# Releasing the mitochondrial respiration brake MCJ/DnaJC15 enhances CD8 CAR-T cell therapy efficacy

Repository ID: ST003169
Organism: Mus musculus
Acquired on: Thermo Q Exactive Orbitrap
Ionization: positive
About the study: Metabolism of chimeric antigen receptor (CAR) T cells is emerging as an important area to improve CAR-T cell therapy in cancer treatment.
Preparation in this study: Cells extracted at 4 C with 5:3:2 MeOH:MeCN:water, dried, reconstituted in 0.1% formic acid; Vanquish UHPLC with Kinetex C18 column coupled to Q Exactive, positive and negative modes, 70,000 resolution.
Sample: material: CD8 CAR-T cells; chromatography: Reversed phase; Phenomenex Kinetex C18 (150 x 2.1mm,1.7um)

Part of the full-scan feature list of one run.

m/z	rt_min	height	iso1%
816.576	2.10	6.1e5	-
450.322	2.10	4.6e5	31
352.291	2.10	2.0e5	-
291.217	2.10	1.6e5	-
86.729	2.10	1.5e5	-
728.560	2.10	1.4e5	56
763.548	2.10	1.3e5	-
297.170	2.10	1.1e5	-
804.576	2.10	9.4e4	-
223.169	2.10	8.4e4	-
313.199	2.10	7.9e4	-
67.819	2.10	6.6e4	-
635.412	2.10	5.9e4	-
666.435	2.10	5.8e4	-
724.528	2.10	8.5e5	49
666.398	2.10	3.6e5	-
810.602	2.10	2.6e5	58
744.591	2.10	1.9e5	-
151.112	2.10	1.8e5	-
109.065	2.10	1.1e5	-
759.637	2.10	9.3e4	-
729.591	2.10	8.8e4	-
718.575	2.10	7.9e4	-
227.128	2.10	6.9e4	-
353.230	2.11	1.0e6	18
295.227	2.11	7.4e5	-
279.093	2.11	6.1e5	19
151.075	2.11	2.3e5	-
395.206	2.11	1.3e5	-
785.654	2.11	1.2e5	58
381.311	2.11	1.2e5	-
259.094	2.11	1.2e5	-
342.373	2.11	1.1e5	-
770.606	2.11	1.1e5	-
902.539	2.11	7.3e4	-
426.306	2.11	6.6e4	-
625.391	2.11	6.4e4	-
348.274	2.11	5.8e4	-
750.544	2.11	1.2e6	-
596.356	2.11	5.7e5	-
341.196	2.11	5.0e5	21
313.237	2.11	4.7e5	18
824.582	2.11	3.8e5	-
338.217	2.11	3.8e5	-
785.589	2.11	3.5e5	-
251.125	2.11	2.6e5	-
229.144	2.11	2.5e5	-
486.306	2.11	2.2e5	33
277.180	2.11	1.9e5	-
345.227	2.11	1.9e5	-
285.133	2.11	1.8e5	-
272.258	2.11	1.8e5	-
414.285	2.11	1.6e5	-
397.258	2.11	1.5e5	-
258.279	2.11	1.5e5	-
348.326	2.11	1.5e5	-
795.564	2.11	1.3e5	-
778.539	2.11	1.3e5	-
228.269	2.11	1.2e5	-
451.269	2.11	1.1e5	-
327.217	2.11	1.0e5	-
90.008	2.11	9.9e4	-
88.174	2.11	9.4e4	-
277.216	2.11	9.1e4	-
702.544	2.11	8.9e4	-
379.248	2.11	8.8e4	-
323.185	2.11	8.6e4	-
256.300	2.11	8.5e4	-
745.559	2.11	8.4e4	-
181.122	2.11	7.4e4	-
99.014	2.11	7.4e4	-
237.149	2.11	7.3e4	-
854.554	2.11	6.9e4	-
616.427	2.11	6.7e4	-
367.209	2.11	6.3e4	-
267.196	2.11	6.2e4	-
308.243	2.11	5.9e4	-
155.994	2.11	5.7e4	-
84.398	2.11	5.4e4	-
374.342	2.11	5.0e4	-
783.574	2.11	3.0e5	-
636.388	2.11	2.2e5	40
192.138	2.11	1.4e5	-
395.243	2.11	1.3e5	-
175.112	2.11	6.9e4	-
239.106	2.11	6.4e4	-
753.564	2.12	9.2e4	-
811.669	2.12	9.0e4	-
180.990	2.12	6.3e4	-
185.117	2.12	5.3e4	-
348.202	2.12	1.9e5	-
346.310	2.12	1.9e5	34
259.169	2.12	8.6e4	-
616.177	2.12	8.1e4	-
132.102	2.12	6.0e4	-
113.071	2.13	3.9e5	-
415.246	2.13	2.9e5	-
225.149	2.13	8.8e4	-
304.175	2.13	1.2e6	13
309.131	2.13	5.1e5	16
